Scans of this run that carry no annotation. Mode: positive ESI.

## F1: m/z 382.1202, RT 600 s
326.0612: 999 | 314.0605: 987 | 364.1208: 812 |
296.0487: 756 | 266.1036: 501 | 380.1227: 382 |
308.0509: 358 | 267.0708: 350 | 367.0779: 259 |
280.0573: 223 | 347.0579: 219 | 327.0743: 215 |
269.0697: 211 | 347.2104: 207 | 96.0692: 203 |
351.1903: 203 | 120.0872: 199 | 105.0524: 195 |
292.1511: 195 | 362.0703: 195 | 137.0508: 191 |
293.1354: 191 | 341.1166: 191 | 130.0677: 179 |
333.1695: 179 | 290.0341: 175 | 346.0919: 175 |
109.0908: 171

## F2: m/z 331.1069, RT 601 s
331.1077: 999 | 130.0643: 279 | 158.0605: 72 |
131.0656: 29 | 117.0551: 27 | 159.0647: 15 |
142.0630: 15 | 103.0513: 12 | 116.0486: 11

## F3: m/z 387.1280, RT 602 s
137.0441: 999 | 91.0507: 563 | 110.0366: 274 |
385.1264: 246 | 385.2438: 116 | 119.0319: 86 |
270.1037: 79 | 251.0892: 71 | 92.0575: 68 |
368.1446: 67 | 95.0099: 61 | 147.0885: 56 |
268.0966: 53 | 267.0693: 52 | 120.0731: 51 |
105.0677: 46 | 367.1584: 43 | 114.0339: 42 |
264.0746: 41 | 281.0927: 40

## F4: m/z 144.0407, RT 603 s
113.0275: 999 | 118.0852: 536 | 112.0182: 457 |
89.0384: 335 | 91.0445: 262 | 117.0459: 225 |
128.0498: 219 | 115.0352: 177 | 100.9595: 97 |
120.0770: 97 | 114.9149: 61 | 116.9789: 61 |
117.9203: 49

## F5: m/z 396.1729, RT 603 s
396.1690: 999 | 266.0966: 165 | 378.3023: 128 |
272.0854: 114 | 121.0466: 102 | 146.0215: 98 |
377.3162: 86 | 394.2374: 79 | 134.1046: 78 |
323.1374: 78 | 358.1558: 78 | 129.0696: 76 |
98.0885: 67 | 157.0742: 63 | 283.0964: 63 |
295.0694: 63 | 392.1609: 63 | 352.2479: 61 |
135.0644: 60 | 207.0915: 60 | 265.0615: 60 |
294.1558: 60 | 363.2132: 60 | 274.0857: 59 |
263.0892: 57 | 278.1336: 57 | 146.0946: 56 |
265.1266: 56

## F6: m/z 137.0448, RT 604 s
91.0486: 999 | 120.0439: 173 | 122.1528: 81

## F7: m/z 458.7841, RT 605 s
456.2306: 999 | 457.1930: 978 | 315.1372: 742 |
130.0656: 592 | 302.0932: 585 | 107.0356: 492 |
439.1532: 492 | 283.0953: 407 | 284.1634: 385 |
289.1826: 385 | 441.1530: 385 | 417.0864: 371 |
444.2638: 364 | 98.0897: 357 | 293.1323: 357 |
395.2949: 350 | 256.0666: 342 | 380.2802: 342 |
140.0293: 335 | 332.1084: 335 | 399.2478: 335 |
285.1036: 328 | 380.1555: 328 | 382.1010: 328 |
412.2124: 328 | 415.1203: 328 | 425.1042: 328 |
429.1647: 328

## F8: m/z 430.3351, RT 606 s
428.3091: 999 | 98.0929: 777 | 412.3169: 281 |
414.1759: 193 | 314.1085: 168 | 370.1259: 162 |
398.3131: 139 | 296.1123: 127 | 428.4667: 121 |
287.0949: 119 | 297.1107: 117 | 345.0651: 111 |
99.0955: 105 | 108.0769: 101 | 143.0674: 101 |
96.0736: 98 | 113.0593: 98 | 266.1285: 98 |
386.1382: 98 | 411.3401: 94 | 180.0709: 92 |
396.0601: 92 | 274.1097: 88 | 327.2044: 88 |
109.0271: 86 | 291.0906: 86 | 369.1167: 86 |
416.9106: 86

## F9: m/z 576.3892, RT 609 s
576.3874: 999 | 98.0942: 61 | 380.3310: 48 |
574.3746: 34 | 396.3169: 31 | 314.0862: 31 |
332.1852: 30 | 398.3460: 27 | 574.2131: 27 |
292.0949: 24 | 274.0936: 22 | 298.0812: 22 |
559.2117: 22 | 295.1185: 21 | 561.1121: 20 |
353.2287: 19 | 409.0964: 18 | 467.9765: 18 |
105.0386: 17 | 265.0910: 17 | 485.1816: 17 |
410.2986: 17 | 258.2221: 16 | 315.0836: 16 |
121.0267: 15 | 277.1077: 15 | 279.1393: 15 |
455.2087: 15

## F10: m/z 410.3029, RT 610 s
410.3030: 999 | 98.0934: 30 | 408.2878: 19 |
99.0934: 12 | 263.0291: 12 | 408.1616: 10 |
390.1497: 10 | 107.0451: 9 | 130.0638: 8 |
392.2822: 7 | 149.1028: 7 | 379.2958: 7 |
285.1229: 6 | 349.0625: 6 | 105.0635: 6 |
133.0855: 6 | 405.2164: 6 | 263.1268: 5 |
338.1122: 5 | 347.2233: 5 | 181.1040: 5 |
381.2755: 5

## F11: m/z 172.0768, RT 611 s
102.0449: 999 | 103.0495: 450 | 144.0814: 377 |
129.0537: 309 | 128.0478: 121 | 115.0535: 110 |
130.0571: 82 | 117.0719: 76 | 172.0730: 76 |
91.0490: 59 | 100.0329: 56 | 116.0521: 53 |
146.0668: 52

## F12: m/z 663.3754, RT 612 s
663.3777: 999 | 506.3326: 248 | 488.3200: 220 |
489.3065: 128 | 490.2877: 61 | 470.2971: 60 |
507.3317: 59 | 508.3306: 44 | 411.2930: 43 |
477.2687: 40 | 491.3091: 39 | 607.3641: 37 |
435.1901: 34 | 287.1392: 33 | 462.2742: 33 |
461.2853: 32 | 410.2955: 31 | 626.1238: 30 |
361.1154: 29 | 310.1394: 28 | 413.0999: 28 |
660.2601: 27 | 562.6863: 27 | 293.0501: 26 |
368.1508: 26 | 516.0953: 26 | 309.2397: 26 |
362.1161: 26

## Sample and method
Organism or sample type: Bacteria (unidentified marine isolate)
Instrument: micrOTOF-Q II
Medium: A1 liquid medium
Insecticidal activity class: C
Method: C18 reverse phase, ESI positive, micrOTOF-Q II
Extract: ethyl acetate
Material: bacterial culture extract
Study: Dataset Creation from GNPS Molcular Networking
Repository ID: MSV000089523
